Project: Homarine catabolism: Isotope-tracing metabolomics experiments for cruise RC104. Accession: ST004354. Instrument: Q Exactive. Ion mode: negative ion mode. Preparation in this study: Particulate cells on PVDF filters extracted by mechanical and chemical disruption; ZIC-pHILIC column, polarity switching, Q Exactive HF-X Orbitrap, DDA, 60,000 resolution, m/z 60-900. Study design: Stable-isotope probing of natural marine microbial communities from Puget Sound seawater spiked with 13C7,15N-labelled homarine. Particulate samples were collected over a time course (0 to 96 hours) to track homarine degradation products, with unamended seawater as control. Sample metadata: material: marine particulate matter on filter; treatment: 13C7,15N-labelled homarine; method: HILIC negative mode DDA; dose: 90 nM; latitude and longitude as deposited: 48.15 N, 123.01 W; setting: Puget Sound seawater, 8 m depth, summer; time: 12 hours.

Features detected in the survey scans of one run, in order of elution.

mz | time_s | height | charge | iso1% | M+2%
199.1696 | 1142 | 1.6e4 | - | - | -
207.0884 | 1144 | 1.5e4 | - | - | -
355.8473 | 1144 | 1.3e4 | - | - | -
153.0296 | 1144 | 1.3e4 | - | - | -
134.9807 | 1145 | 1.3e4 | - | - | -
255.9005 | 1146 | 2.1e4 | - | - | -
126.0297 | 1146 | 1.8e4 | - | - | -
167.0565 | 1146 | 1.8e4 | - | - | -
98.0235 | 1148 | 1.0e5 | - | - | -
66.0085 | 1148 | 9.8e4 | - | - | -
90.0085 | 1148 | 9.0e4 | - | - | -
147.0666 | 1148 | 7.5e4 | - | - | -
65.9972 | 1148 | 6.2e4 | - | - | -
161.0460 | 1148 | 5.8e4 | - | - | -
187.0618 | 1148 | 5.7e4 | - | - | -
152.0455 | 1148 | 5.7e4 | - | - | -
76.9868 | 1148 | 4.3e4 | - | - | -
94.0033 | 1148 | 4.2e4 | - | - | -
135.0665 | 1148 | 3.6e4 | - | - | -
69.0081 | 1148 | 3.5e4 | - | - | -
205.0727 | 1148 | 2.9e4 | - | - | -
178.0614 | 1148 | 2.8e4 | - | - | -
107.0368 | 1148 | 2.7e4 | - | - | -
142.0399 | 1148 | 2.4e4 | - | - | -
162.0776 | 1148 | 2.2e4 | - | - | -
230.1043 | 1148 | 2.1e4 | - | - | -
162.0299 | 1148 | 2.0e4 | - | - | -
200.0935 | 1148 | 2.0e4 | - | - | -
225.0888 | 1148 | 1.9e4 | - | - | -
117.0446 | 1148 | 1.7e4 | - | - | -
184.0066 | 1148 | 1.5e4 | - | - | -
203.0570 | 1148 | 1.3e4 | - | - | -
294.8770 | 1149 | 3.6e4 | - | - | -
286.8884 | 1149 | 1.9e4 | - | - | -
212.3615 | 1150 | 1.3e4 | - | - | -
215.0822 | 1151 | 2.2e4 | - | - | -
202.9179 | 1151 | 1.8e4 | - | - | -
157.0106 | 1151 | 1.6e4 | - | - | -
132.0192 | 1153 | 2.0e4 | - | - | -
347.8590 | 1153 | 1.7e4 | - | - | -
380.8527 | 1153 | 1.7e4 | - | - | -
119.0351 | 1153 | 1.3e4 | - | - | -
212.1327 | 1154 | 3.0e4 | - | - | -
203.9283 | 1154 | 2.0e4 | - | - | -
61.0165 | 1154 | 2.0e4 | - | - | -
121.0283 | 1155 | 3.5e4 | - | - | -
134.9808 | 1155 | 1.7e4 | - | - | -
61.1148 | 1159 | 8.1e4 | - | - | -
211.2802 | 1159 | 4.5e4 | - | - | -
136.9390 | 1159 | 1.3e4 | - | - | -
61.9980 | 1161 | 2.8e4 | - | - | -
256.9109 | 1161 | 2.5e4 | - | - | -
200.9565 | 1161 | 1.9e4 | - | - | -
61.0048 | 1161 | 1.4e4 | - | - | -
327.8629 | 1162 | 2.2e4 | - | - | -
61.0164 | 1163 | 2.3e4 | - | - | -
206.1623 | 1165 | 2.3e4 | - | - | -
61.0361 | 1166 | 3.6e4 | - | - | -
178.0611 | 1166 | 3.3e4 | - | - | -
147.0302 | 1166 | 2.6e4 | - | - | -
158.0350 | 1166 | 2.6e4 | - | - | -
210.0778 | 1166 | 2.3e4 | - | - | -
203.0931 | 1166 | 2.2e4 | - | - | -
176.0569 | 1166 | 1.9e4 | - | - | -
238.9484 | 1166 | 1.8e4 | - | - | -
255.0998 | 1166 | 1.6e4 | - | - | -
73.0156 | 1166 | 1.5e4 | - | - | -
160.9536 | 1166 | 1.3e4 | - | - | -
143.0353 | 1166 | 1.3e4 | - | - | -
61.0008 | 1167 | 9.4e4 | - | - | -
131.0815 | 1167 | 2.7e4 | - | - | -
181.9581 | 1167 | 1.6e4 | - | - | -
76.9687 | 1170 | 4.8e4 | - | - | -
382.8171 | 1170 | 2.0e4 | - | - | -
330.8587 | 1171 | 1.5e4 | - | - | -
293.1759 | 1171 | 1.4e4 | - | - | -
121.0283 | 1173 | 3.5e4 | - | - | -
61.0168 | 1173 | 2.8e4 | - | - | -
158.0714 | 1174 | 2.0e4 | - | - | -
232.0835 | 1174 | 1.8e4 | - | - | -
195.0857 | 1174 | 1.7e4 | - | - | -
150.9371 | 1174 | 1.6e4 | - | - | -
84.0442 | 1175 | 1.6e4 | - | - | -
118.0035 | 1175 | 1.6e4 | - | - | -
72.9918 | 1175 | 1.4e4 | - | - | -
78.9577 | 1175 | 1.4e4 | - | - | -
156.9384 | 1175 | 1.3e4 | - | - | -
192.9093 | 1176 | 1.8e4 | - | - | -
98.9546 | 1176 | 1.8e4 | - | - | -
132.8667 | 1176 | 1.5e4 | - | - | -
93.0275 | 1176 | 1.5e4 | - | - | -
178.0612 | 1178 | 2.6e4 | - | - | -
157.0107 | 1178 | 1.5e4 | - | - | -
362.8549 | 1180 | 2.0e4 | - | - | -
212.0254 | 1180 | 1.6e4 | - | - | -
167.0565 | 1180 | 1.5e4 | - | - | -
99.9245 | 1180 | 1.4e4 | - | - | -
172.0620 | 1182 | 4.6e4 | - | - | -
212.1308 | 1182 | 4.0e4 | - | - | -
176.0821 | 1182 | 2.2e4 | - | - | -
